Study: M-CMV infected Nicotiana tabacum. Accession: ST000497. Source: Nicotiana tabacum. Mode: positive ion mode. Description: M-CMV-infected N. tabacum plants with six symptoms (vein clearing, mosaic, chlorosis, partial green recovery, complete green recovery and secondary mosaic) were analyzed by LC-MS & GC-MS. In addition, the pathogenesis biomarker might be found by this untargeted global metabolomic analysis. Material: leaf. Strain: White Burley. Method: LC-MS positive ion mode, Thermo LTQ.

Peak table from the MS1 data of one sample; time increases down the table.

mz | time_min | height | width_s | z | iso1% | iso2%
182.1 | 2.03 | 3.8e4 | 8 | - | - | -
178.1 | 2.03 | 2.6e4 | 6 | - | - | -
189.1 | 2.03 | 2.4e4 | 3 | - | - | -
449.4 | 2.03 | 2.3e4 | 2 | - | - | -
233.2 | 2.03 | 2.1e4 | 2 | - | - | -
226.1 | 2.03 | 1.9e4 | 3 | - | - | -
231.2 | 2.03 | 1.6e4 | 4 | - | - | -
347.3 | 2.03 | 1.2e4 | 4 | - | - | -
195.2 | 2.04 | 5.1e4 | 5 | - | - | -
217.1 | 2.04 | 3.7e4 | 2 | - | - | -
248.2 | 2.04 | 1.5e4 | 3 | - | - | -
95.5 | 2.05 | 5.1e4 | 6 | - | - | -
222.1 | 2.05 | 1.9e4 | 3 | - | - | -
176.1 | 2.05 | 1.8e4 | 9 | - | - | -
140.1 | 2.05 | 2.1e4 | 2 | - | - | -
121.1 | 2.05 | 1.2e4 | 14 | - | - | -
268.2 | 2.06 | 1.8e4 | 2 | - | - | -
165.1 | 2.06 | 1.8e4 | 16 | - | - | -
346.3 | 2.06 | 1.6e4 | 2 | - | - | -
142.1 | 2.06 | 1.5e4 | 2 | - | - | -
188.1 | 2.07 | 4.3e4 | 2 | - | - | -
261.2 | 2.07 | 1.6e4 | 2 | - | - | -
218.1 | 2.08 | 4.4e4 | 2 | - | - | -
219.2 | 2.08 | 1.4e4 | 4 | - | - | -
257.1 | 2.09 | 2.8e4 | 2 | 1 | 25 | -
128.1 | 2.09 | 2.4e4 | 2 | - | - | -
293.4 | 2.09 | 1.8e4 | 2 | - | - | -
585.6 | 2.09 | 1.1e4 | 2 | 1 | 35 | 19
461.1 | 2.10 | 5.6e4 | 1 | 1 | 23 | -
384.9 | 2.10 | 3.0e4 | 3 | 1 | 31 | -
238.1 | 2.10 | 2.9e4 | 2 | - | - | -
307.2 | 2.10 | 1.8e4 | 2 | - | - | -
341.2 | 2.10 | 1.5e4 | 2 | - | - | -
310.2 | 2.10 | 1.4e4 | 3 | - | - | -
340.5 | 2.10 | 1.2e4 | 3 | - | - | -
214.2 | 2.11 | 1.5e4 | 3 | - | - | -
684.3 | 2.11 | 1.1e4 | 3 | - | - | -
296.1 | 2.12 | 4.0e4 | 3 | 1 | 24 | -
178.2 | 2.12 | 3.2e4 | 2 | - | - | -
384.1 | 2.12 | 1.9e4 | 2 | - | - | -
565.5 | 2.13 | 2.0e4 | 3 | 1 | 41 | -
291.8 | 2.13 | 1.6e4 | 2 | - | - | -
155.1 | 2.14 | 4.9e4 | 2 | 1 | 17 | -
247.2 | 2.14 | 1.9e4 | 2 | - | - | -
364.3 | 2.14 | 1.7e4 | 2 | 1 | 32 | -
227.2 | 2.14 | 1.5e4 | 3 | - | - | -
295.3 | 2.14 | 1.3e4 | 11 | - | - | -
230.1 | 2.15 | 2.0e4 | 4 | - | - | -
359.2 | 2.15 | 1.6e4 | 2 | - | - | -
337.2 | 2.15 | 1.4e4 | 3 | - | - | -
387.5 | 2.15 | 1.2e4 | 3 | - | - | -
336.2 | 2.15 | 1.2e4 | 2 | - | - | -
342.2 | 2.15 | 1.1e4 | 3 | - | - | -
302.2 | 2.15 | 1.1e4 | 4 | - | - | -
212.1 | 2.16 | 4.0e4 | 2 | - | - | -
229.1 | 2.16 | 3.9e4 | 2 | - | - | -
235.1 | 2.16 | 2.2e4 | 5 | - | - | -
228.2 | 2.16 | 1.8e4 | 2 | - | - | -
179.4 | 2.16 | 1.8e4 | 5 | - | - | -
301.3 | 2.17 | 2.7e4 | 6 | - | - | -
208.1 | 2.18 | 4.8e4 | 2 | - | - | -
294.2 | 2.18 | 1.5e4 | 3 | - | - | -
361.5 | 2.19 | 2.2e4 | 2 | 1 | 36 | -
264.0 | 2.19 | 1.2e4 | 3 | - | - | -
158.1 | 2.20 | 2.2e4 | 3 | - | - | -
231.1 | 2.20 | 1.6e4 | 3 | - | - | -
354.2 | 2.20 | 1.4e4 | 2 | - | - | -
323.0 | 2.20 | 1.1e4 | 4 | - | - | -
191.1 | 2.21 | 1.4e4 | 3 | - | - | -
483.3 | 2.21 | 1.1e4 | 3 | - | - | -
439.1 | 2.21 | 4.3e4 | 2 | 1 | 46 | -
245.1 | 2.21 | 1.5e4 | 2 | - | - | -
177.1 | 2.21 | 1.5e4 | 2 | - | - | -
321.2 | 2.21 | 1.4e4 | 3 | - | - | -
438.3 | 2.22 | 5.2e4 | 2 | - | - | -
298.1 | 2.23 | 6.3e4 | 2 | - | - | -
303.5 | 2.23 | 3.0e4 | 3 | - | - | -
330.2 | 2.23 | 1.5e4 | 2 | - | - | -
490.2 | 2.24 | 4.6e4 | 2 | 1 | 14 | 11
307.2 | 2.24 | 2.0e4 | 4 | - | - | -
82.3 | 2.24 | 1.1e4 | 2 | - | - | -
515.1 | 2.24 | 6.1e4 | 2 | 1 | 40 | 20
441.1 | 2.24 | 3.6e4 | 2 | 1 | 33 | -
681.4 | 2.24 | 2.3e4 | 2 | 1 | 48 | -
487.1 | 2.24 | 1.7e4 | 3 | - | - | -
684.3 | 2.24 | 1.4e4 | 3 | - | - | -
518.1 | 2.24 | 1.3e4 | 2 | - | - | -
599.9 | 2.24 | 1.2e4 | 2 | - | - | -
417.3 | 2.25 | 3.8e4 | 2 | - | - | -
579.3 | 2.25 | 3.3e4 | 2 | 1 | 37 | -
306.2 | 2.25 | 3.2e4 | 3 | - | - | -
392.3 | 2.25 | 2.5e4 | 2 | 1 | 33 | -
487.4 | 2.25 | 2.2e4 | 3 | - | - | -
503.4 | 2.25 | 1.4e4 | 2 | - | - | -
283.0 | 2.25 | 1.2e4 | 3 | - | - | -
463.5 | 2.25 | 1.1e4 | 5 | 1 | 43 | -
554.1 | 2.25 | 1.3e4 | 2 | - | - | -
341.1 | 2.25 | 1.1e4 | 5 | - | - | -
414.1 | 2.26 | 3.7e4 | 2 | - | - | -
367.3 | 2.26 | 1.6e4 | 2 | - | - | -
